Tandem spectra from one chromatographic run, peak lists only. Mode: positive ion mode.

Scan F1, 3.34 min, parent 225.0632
223.0342 / 2 | 212.0484 / 2 | 208.0560 / 11 | 207.0546 / 47 | 198.0724 / 1
197.0651 / 4 | 194.9095 / 2 | 183.0551 / 2 | 181.0630 / 4 | 180.0645 / 20
179.1607 / 1 | 179.0587 / 100 | 172.0657 / 2 | 171.0471 / 5 | 170.0617 / 2
159.0603 / 2 | 156.9691 / 2 | 153.0452 / 7 | 152.0490 / 15 | 146.0572 / 1
127.0526 / 3 | 125.0346 / 2 | 102.0336 / 2

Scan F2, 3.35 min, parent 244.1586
242.1537 / 17 | 226.1292 / 13 | 213.1136 / 16 | 208.9376 / 23 | 202.0846 / 10
186.0680 / 17 | 185.0753 / 16 | 184.0750 / 33 | 176.0348 / 14 | 175.0587 / 19
173.0789 / 38 | 172.0778 / 29 | 163.0645 / 16 | 160.0587 / 20 | 159.0683 / 100
158.0651 / 17 | 156.0839 / 14 | 146.0595 / 16 | 91.0531 / 20

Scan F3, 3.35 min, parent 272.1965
270.1854 / 100 | 268.1684 / 9 | 259.1230 / 9 | 254.8721 / 15 | 244.9771 / 11
234.9456 / 10 | 228.1754 / 10 | 227.1367 / 20 | 226.2538 / 12 | 206.0454 / 11
199.0964 / 12 | 196.0948 / 10 | 192.0015 / 12 | 188.0650 / 10 | 187.0524 / 14
186.0658 / 17 | 185.0822 / 47 | 184.0785 / 78 | 172.0781 / 56 | 168.0840 / 10
159.0672 / 90 | 158.0731 / 12 | 154.9631 / 14 | 146.0572 / 21 | 131.0787 / 14

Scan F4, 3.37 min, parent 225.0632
225.0654 / 11 | 208.0560 / 5 | 207.0568 / 36 | 198.0725 / 2 | 197.0675 / 6
182.0801 / 1 | 181.0705 / 3 | 180.0623 / 19 | 179.0599 / 100 | 171.0616 / 2
170.0614 / 3 | 158.0811 / 1 | 153.0466 / 2 | 152.0483 / 6 | 130.0347 / 1
128.0531 / 1

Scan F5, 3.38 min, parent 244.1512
242.1478 / 13 | 216.1018 / 11 | 213.0851 / 6 | 212.1041 / 11 | 210.0910 / 11
203.0826 / 7 | 200.0624 / 7 | 199.0965 / 7 | 198.0914 / 19 | 197.0869 / 12
188.0651 / 13 | 186.0947 / 14 | 185.0805 / 17 | 184.0770 / 11 | 183.0724 / 6
181.0942 / 5 | 176.0692 / 8 | 175.0598 / 21 | 174.0485 / 8 | 173.0801 / 22
172.0731 / 31 | 170.0898 / 7 | 163.0564 / 15 | 162.0581 / 23 | 160.0719 / 18
159.0677 / 100 | 158.0613 / 20 | 147.0603 / 8 | 146.0533 / 7 | 144.0459 / 9
133.0418 / 7 | 130.0677 / 6 | 128.0562 / 10 | 105.0495 / 9 | 103.0470 / 8
95.0494 / 6

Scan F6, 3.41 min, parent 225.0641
225.0655 / 10 | 209.0576 / 1 | 208.0572 / 6 | 207.0549 / 35 | 197.0701 / 6
181.0690 / 2 | 180.0635 / 14 | 179.0605 / 100 | 171.0558 / 6 | 170.0590 / 3
153.0438 / 5 | 152.0491 / 8 | 146.0573 / 2 | 130.0394 / 2 | 129.0465 / 1
125.0346 / 2

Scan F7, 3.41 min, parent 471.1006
418.0812 / 5 | 360.2412 / 4 | 317.0614 / 4 | 310.9058 / 5 | 299.0181 / 5
273.0406 / 11 | 266.0434 / 6 | 265.0600 / 6 | 256.0643 / 6 | 253.0438 / 16
248.0434 / 14 | 247.0471 / 100 | 246.1559 / 4 | 245.1468 / 5 | 244.1313 / 9
244.0403 / 6 | 225.0666 / 5 | 197.8483 / 3 | 179.0627 / 5 | 168.0262 / 6
155.0822 / 4

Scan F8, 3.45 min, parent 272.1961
270.1873 / 98 | 237.9843 / 8 | 225.0666 / 8 | 224.0541 / 27 | 202.0756 / 11
199.1055 / 10 | 198.0954 / 7 | 193.9674 / 14 | 192.9833 / 11 | 189.0718 / 12
187.0961 / 9 | 186.0937 / 22 | 185.0850 / 57 | 184.0767 / 50 | 175.0677 / 33
174.0783 / 12 | 173.0790 / 15 | 172.9113 / 8 | 172.0759 / 76 | 170.0733 / 8
168.0835 / 8 | 164.0592 / 8 | 162.0569 / 9 | 160.0706 / 9 | 159.0663 / 100
146.0573 / 8 | 132.0804 / 8 | 131.0715 / 10 | 120.0464 / 9

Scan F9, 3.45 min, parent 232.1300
230.1569 / 28 | 210.9327 / 26 | 188.0713 / 22 | 177.0727 / 15 | 176.0645 / 43
175.0606 / 100 | 174.0531 / 18 | 153.0174 / 13 | 148.0668 / 19 | 147.0650 / 70
146.0586 / 56 | 101.9500 / 17

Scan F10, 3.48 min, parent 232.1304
232.1342 / 73 | 230.1526 / 16 | 204.1376 / 4 | 200.9354 / 7 | 187.0611 / 6
186.0884 / 12 | 176.0602 / 7 | 175.0613 / 100 | 159.0684 / 22 | 158.0651 / 7
157.9930 / 5 | 147.0652 / 12 | 146.0606 / 8 | 133.0491 / 6 | 130.0638 / 6
122.0590 / 5 | 105.0364 / 6 | 79.0513 / 6

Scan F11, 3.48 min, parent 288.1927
288.1957 / 100 | 286.1859 / 41 | 272.1891 / 12 | 271.1847 / 4 | 270.1834 / 29
269.1819 / 6 | 268.1684 / 5 | 254.1501 / 5 | 242.1474 / 7 | 241.1511 / 6
203.8736 / 5 | 202.0849 / 6 | 199.1010 / 8 | 198.0966 / 23 | 191.0664 / 9
188.0716 / 7 | 187.1919 / 5 | 187.0661 / 5 | 186.0995 / 14 | 185.0851 / 10
184.0655 / 20 | 183.0585 / 8 | 176.0633 / 12 | 175.0649 / 27 | 174.0530 / 8
172.0686 / 4 | 171.0721 / 5 | 164.0591 / 5 | 162.9831 / 7 | 162.0487 / 6
159.0690 / 28 | 158.0695 / 7 | 145.0574 / 5 | 143.0607 / 6 | 132.9609 / 7
127.0454 / 5

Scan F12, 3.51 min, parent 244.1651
242.1560 / 9 | 231.1117 / 12 | 226.2632 / 7 | 213.0670 / 7 | 200.0883 / 10
198.8625 / 9 | 198.1799 / 7 | 198.0943 / 12 | 196.0768 / 12 | 188.1086 / 10
187.0871 / 9 | 186.0818 / 17 | 185.0699 / 9 | 184.0701 / 37 | 175.0634 / 21
174.0899 / 17 | 173.0800 / 13 | 172.0770 / 34 | 171.9151 / 10 | 160.0714 / 8
159.0669 / 100 | 154.0597 / 11 | 147.0679 / 10 | 146.0647 / 7 | 145.0420 / 7

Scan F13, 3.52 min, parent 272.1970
270.1889 / 65 | 228.1464 / 8 | 226.1194 / 5 | 215.0908 / 9 | 214.0916 / 5
208.0723 / 5 | 202.1025 / 9 | 200.0688 / 7 | 199.0765 / 6 | 198.0862 / 8
188.0649 / 6 | 186.0907 / 8 | 185.0788 / 59 | 184.0739 / 91 | 180.0661 / 7
175.0634 / 6 | 173.0813 / 11 | 172.0752 / 54 | 170.0481 / 8 | 169.1018 / 7
168.0881 / 10 | 162.0485 / 5 | 161.0439 / 6 | 160.0843 / 5 | 159.0677 / 100
158.0569 / 7 | 146.0570 / 15

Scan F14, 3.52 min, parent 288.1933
288.1950 / 100 | 286.1826 / 26 | 270.1846 / 34 | 268.1682 / 4 | 240.9431 / 3
231.2474 / 4 | 226.1194 / 4 | 217.0772 / 5 | 216.0730 / 3 | 202.1025 / 4
200.1048 / 3 | 198.0894 / 9 | 197.0801 / 3 | 196.0768 / 3 | 188.0736 / 3
187.0610 / 4 | 186.0856 / 13 | 185.0786 / 4 | 184.0752 / 16 | 183.0681 / 5
177.0764 / 3 | 176.0769 / 5 | 175.0614 / 12 | 173.0763 / 10 | 172.0739 / 3
164.0426 / 6 | 163.0562 / 4 | 162.0641 / 5 | 160.0719 / 16 | 159.0677 / 48
158.0569 / 3 | 156.0758 / 4 | 148.0745 / 4 | 147.0679 / 8 | 146.0570 / 5
130.0627 / 4

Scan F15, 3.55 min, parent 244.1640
242.1554 / 15 | 230.2211 / 11 | 217.1335 / 8 | 198.0902 / 22 | 188.1086 / 8
186.0663 / 25 | 185.0865 / 30 | 184.0620 / 6 | 176.0769 / 8 | 175.0610 / 49
174.0528 / 14 | 173.0871 / 24 | 172.0759 / 36 | 168.0756 / 11 | 166.9515 / 6
162.0559 / 13 | 161.0682 / 14 | 160.0716 / 17 | 159.0689 / 100 | 156.0758 / 14
147.0602 / 11 | 146.0532 / 15 | 144.0381 / 13 | 126.0701 / 10 | 113.9655 / 12

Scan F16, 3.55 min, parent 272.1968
272.2006 / 100 | 270.1831 / 37 | 253.1348 / 2 | 244.1993 / 2 | 242.1582 / 3
237.0998 / 2 | 234.9943 / 2 | 230.2694 / 2 | 228.1849 / 3 | 214.1103 / 2
210.1370 / 3 | 207.0621 / 2 | 200.1026 / 2 | 199.0872 / 2 | 198.0926 / 6
192.0720 / 2 | 188.0675 / 5 | 187.0959 / 2 | 186.0831 / 3 | 185.9568 / 1
185.0815 / 18 | 184.9485 / 2 | 184.0751 / 23 | 178.0447 / 2 | 177.0340 / 2
175.0609 / 12 | 173.0755 / 6 | 172.0805 / 14 | 168.0773 / 6 | 160.0694 / 5
159.0665 / 31 | 158.0624 / 3 | 152.0567 / 3 | 130.0661 / 2

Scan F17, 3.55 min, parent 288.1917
288.1948 / 100 | 286.1787 / 88 | 271.1843 / 15 | 270.1878 / 47 | 269.1839 / 7
268.1652 / 13 | 240.1324 / 6 | 231.1311 / 6 | 226.1194 / 6 | 212.1062 / 10
210.0878 / 8 | 202.0844 / 6 | 200.0894 / 5 | 199.0962 / 9 | 198.0875 / 39
188.0687 / 20 | 187.0914 / 13 | 186.0590 / 9 | 184.0681 / 23 | 183.0613 / 14
177.0340 / 6 | 176.0705 / 6 | 175.0646 / 15 | 174.0639 / 6 | 173.0759 / 6
172.0731 / 30 | 170.0397 / 7 | 167.0689 / 6 | 162.0509 / 16 | 160.0758 / 18
159.0687 / 71 | 158.0591 / 14 | 146.0647 / 13 | 145.0573 / 6 | 131.0640 / 7
130.0661 / 7

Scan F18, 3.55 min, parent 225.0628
213.0622 / 5 | 212.0633 / 6 | 208.0605 / 14 | 207.0531 / 50 | 206.0270 / 6
201.0075 / 5 | 198.0723 / 10 | 197.0777 / 6 | 196.0589 / 7 | 189.1591 / 9
184.0567 / 9 | 181.0713 / 15 | 180.0666 / 76 | 179.0573 / 100 | 174.9875 / 5
170.0647 / 12 | 168.0508 / 8 | 153.1749 / 7 | 152.0452 / 5 | 148.9290 / 5
145.0650 / 5 | 101.9370 / 8

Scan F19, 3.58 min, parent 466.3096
460.6763 / 9 | 413.2852 / 21 | 412.2821 / 69 | 369.1998 / 10 | 338.2517 / 11
337.2539 / 100 | 323.2194 / 19 | 319.2423 / 30 | 309.2104 / 12 | 304.1871 / 19
295.2419 / 11 | 293.2223 / 24 | 267.1669 / 10 | 253.7943 / 9 | 251.0397 / 10
229.1645 / 15 | 227.1428 / 36 | 223.1521 / 10 | 215.1696 / 10 | 213.1650 / 15
212.1189 / 10 | 211.1771 / 10 | 210.0928 / 15 | 209.0940 / 12 | 199.1434 / 46
197.1224 / 21 | 189.1678 / 9 | 185.1268 / 11 | 173.1005 / 10 | 163.1294 / 9
159.1164 / 10 | 158.0809 / 41 | 157.0946 / 16 | 147.1065 / 10 | 145.0726 / 11
131.0931 / 10

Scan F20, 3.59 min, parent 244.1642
242.1481 / 23 | 225.1044 / 5 | 213.0762 / 8 | 199.0602 / 7 | 198.1260 / 6
189.0714 / 9 | 187.0696 / 6 | 186.0855 / 15 | 185.0785 / 5 | 184.0726 / 31
182.9773 / 7 | 175.0593 / 13 | 174.0577 / 20 | 172.0794 / 29 | 168.0837 / 14
160.0664 / 32 | 159.0670 / 100 | 158.0568 / 13 | 147.0658 / 16 | 146.0573 / 26
131.0687 / 9 | 130.0661 / 6 | 129.0648 / 6 | 101.9434 / 10 | 83.0795 / 5

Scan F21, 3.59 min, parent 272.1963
270.1837 / 100 | 270.0817 / 5 | 262.0036 / 4 | 225.0510 / 5 | 207.0620 / 4
206.0476 / 12 | 199.0961 / 10 | 198.0935 / 8 | 195.0071 / 4 | 193.0449 / 5
186.0913 / 11 | 185.0800 / 28 | 184.0743 / 54 | 179.0581 / 7 | 178.0518 / 4
176.0768 / 7 | 175.0633 / 20 | 173.0811 / 8 | 172.0781 / 29 | 170.0480 / 4
169.1763 / 5 | 169.0520 / 3 | 168.0837 / 4 | 162.0566 / 6 | 161.8294 / 6
160.0678 / 8 | 159.0651 / 51 | 158.0568 / 10 | 120.0461 / 8 | 116.0503 / 5
102.0979 / 4 | 95.0865 / 4 | 85.0607 / 4 | 82.9808 / 4 | 81.0701 / 4
66.0303 / 5

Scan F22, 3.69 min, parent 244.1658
244.1685 / 100 | 242.1548 / 9 | 231.0925 / 2 | 197.0958 / 1 | 186.0652 / 3
185.0784 / 3 | 184.0756 / 11 | 183.0724 / 2 | 182.0905 / 3 | 175.0643 / 5
173.0775 / 2 | 172.0762 / 24 | 168.0840 / 3 | 160.0716 / 7 | 159.0666 / 45
158.0601 / 4 | 154.0678 / 2 | 147.0603 / 6 | 146.0649 / 1 | 145.0651 / 2
130.0663 / 2 | 120.0463 / 2 | 101.9500 / 2 | 84.9550 / 2

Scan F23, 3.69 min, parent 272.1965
272.1989 / 100 | 270.1860 / 52 | 243.1647 / 1 | 241.0027 / 2 | 240.1425 / 2
226.1388 / 1 | 208.9100 / 1 | 207.0531 / 2 | 199.0914 / 3 | 198.0904 / 2
191.0929 / 2 | 187.0960 / 2 | 186.0869 / 6 | 185.0821 / 17 | 184.0739 / 40
183.0690 / 2 | 182.0819 / 2 | 177.0341 / 2 | 176.0716 / 4 | 175.0607 / 4
173.0821 / 4 | 172.0733 / 33 | 170.0649 / 1 | 169.0868 / 4 | 168.0809 / 1
162.0568 / 2 | 160.0708 / 5 | 159.0661 / 46 | 155.0742 / 1 | 147.0655 / 1
145.0572 / 2 | 144.0765 / 1 | 130.0663 / 2 | 118.0573 / 2 | 106.0580 / 2

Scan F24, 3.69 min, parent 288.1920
288.1936 / 100 | 286.1771 / 48 | 272.1755 / 5 | 271.1871 / 7 | 270.2916 / 4
270.1854 / 32 | 269.1342 / 4 | 240.1425 / 5 | 226.1187 / 3 | 225.1143 / 4
213.9613 / 3 | 212.1032 / 5 | 202.0846 / 7 | 200.0750 / 5 | 199.0905 / 4
198.0900 / 18 | 192.0722 / 3 | 189.0754 / 6 | 188.0651 / 9 | 187.0636 / 3
184.0745 / 27 | 183.0667 / 5 | 175.0584 / 11 | 174.0493 / 7 | 173.0705 / 3
172.0749 / 23 | 162.0568 / 14 | 161.0702 / 3 | 160.0719 / 7 | 159.0675 / 58
158.0592 / 10 | 156.0801 / 3 | 146.0649 / 7 | 144.0442 / 3 | 132.0511 / 3
118.0642 / 4

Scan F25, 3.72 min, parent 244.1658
242.1526 / 15 | 228.0989 / 3 | 228.0027 / 3 | 227.1276 / 3 | 212.1103 / 3
204.0561 / 4 | 198.0908 / 6 | 190.1253 / 3 | 189.1334 / 4 | 186.0925 / 10
185.0842 / 14 | 184.0737 / 30 | 183.0642 / 3 | 179.0541 / 3 | 175.0627 / 8
174.0618 / 3 | 173.0791 / 12 | 172.0731 / 40 | 170.0818 / 3 | 168.0761 / 3
163.9718 / 4 | 163.0405 / 3 | 161.0687 / 4 | 160.0721 / 15 | 159.0687 / 100
156.0683 / 3 | 147.0684 / 4 | 143.0762 / 3 | 132.0440 / 4 | 120.0396 / 4
92.0657 / 4

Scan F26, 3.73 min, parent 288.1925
286.1805 / 87 | 271.1910 / 19 | 270.1887 / 61 | 268.1751 / 7 | 262.9546 / 7
261.2107 / 8 | 258.1497 / 8 | 212.1077 / 15 | 210.1132 / 7 | 202.0850 / 6
199.0924 / 9 | 198.0929 / 61 | 189.0753 / 8 | 188.0655 / 16 | 187.0962 / 7
186.0881 / 42 | 185.0791 / 10 | 184.0755 / 32 | 183.0656 / 9 | 177.0397 / 8
176.0731 / 6 | 175.0630 / 57 | 174.0568 / 9 | 173.0792 / 11 | 172.0748 / 28
170.0569 / 11 | 162.0545 / 27 | 161.0444 / 7 | 160.0692 / 41 | 159.0697 / 100
158.0610 / 16 | 147.0640 / 10 | 146.0474 / 9 | 145.0501 / 10 | 130.0632 / 11
129.0653 / 6

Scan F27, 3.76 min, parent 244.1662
244.1691 / 100 | 242.1534 / 31 | 231.0541 / 2 | 229.0238 / 2 | 217.1528 / 2
213.0767 / 2 | 199.0888 / 2 | 198.0888 / 5 | 197.0066 / 2 | 186.0606 / 3
185.0837 / 9 | 184.0736 / 15 | 176.0705 / 2 | 175.0621 / 12 | 173.0831 / 4
172.0761 / 33 | 171.0640 / 3 | 166.0821 / 2 | 162.0489 / 2 | 161.0717 / 2
160.0669 / 4 | 159.0666 / 57 | 158.0653 / 2 | 147.0658 / 4 | 146.0592 / 6
145.0500 / 2 | 144.0461 / 3 | 130.0608 / 2 | 125.0633 / 2

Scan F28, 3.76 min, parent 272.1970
270.1854 / 100 | 268.8301 / 2 | 226.1164 / 5 | 214.1201 / 4 | 210.2194 / 2
204.9401 / 3 | 198.0905 / 12 | 188.0681 / 6 | 186.0876 / 21 | 185.0800 / 56
184.0751 / 52 | 176.0773 / 3 | 175.0591 / 9 | 173.0816 / 12 | 172.0765 / 69
170.0609 / 3 | 169.0773 / 3 | 168.0808 / 14 | 167.0665 / 4 | 162.0525 / 4
160.0727 / 20 | 159.0662 / 92 | 158.0598 / 6 | 155.0903 / 4 | 147.0783 / 4
146.0544 / 3 | 145.0576 / 4 | 81.0646 / 4

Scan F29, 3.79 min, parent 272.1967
270.1865 / 100 | 260.0507 / 2 | 238.1120 / 2 | 237.0999 / 3 | 230.1535 / 2
215.0861 / 3 | 212.1017 / 6 | 210.8214 / 3 | 207.0439 / 2 | 200.1050 / 3
199.0874 / 2 | 198.0862 / 6 | 197.0850 / 4 | 188.0737 / 2 | 187.0544 / 3
186.0876 / 22 | 185.0776 / 34 | 184.0744 / 53 | 175.0626 / 13 | 173.0802 / 10
172.0765 / 46 | 168.0795 / 11 | 163.0645 / 2 | 160.0721 / 9 | 159.0665 / 81
158.0547 / 5 | 155.0821 / 2 | 147.0606 / 2 | 146.0571 / 8 | 145.0497 / 3
142.0637 / 3 | 133.0491 / 3 | 131.0640 / 3 | 130.0662 / 2 | 118.0613 / 4
110.9845 / 3

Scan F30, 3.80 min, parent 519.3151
472.4345 / 3 | 455.9690 / 3 | 384.1811 / 2 | 363.8673 / 3 | 346.8184 / 4
341.1439 / 2 | 334.1981 / 5 | 296.1590 / 2 | 272.2021 / 3 | 271.1935 / 3
263.1711 / 4 | 262.1729 / 4 | 261.1629 / 17 | 260.1655 / 100 | 259.1553 / 13
258.1509 / 28 | 256.1559 / 6 | 255.1469 / 3 | 244.1696 / 4 | 199.0964 / 3
198.0903 / 4 | 186.1034 / 3 | 173.0788 / 2 | 171.1471 / 4 | 166.0818 / 3
162.0486 / 4 | 159.0683 / 5 | 158.0650 / 3

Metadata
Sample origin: Pseudomonas aeruginosa
Acquired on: microTOF LC
Study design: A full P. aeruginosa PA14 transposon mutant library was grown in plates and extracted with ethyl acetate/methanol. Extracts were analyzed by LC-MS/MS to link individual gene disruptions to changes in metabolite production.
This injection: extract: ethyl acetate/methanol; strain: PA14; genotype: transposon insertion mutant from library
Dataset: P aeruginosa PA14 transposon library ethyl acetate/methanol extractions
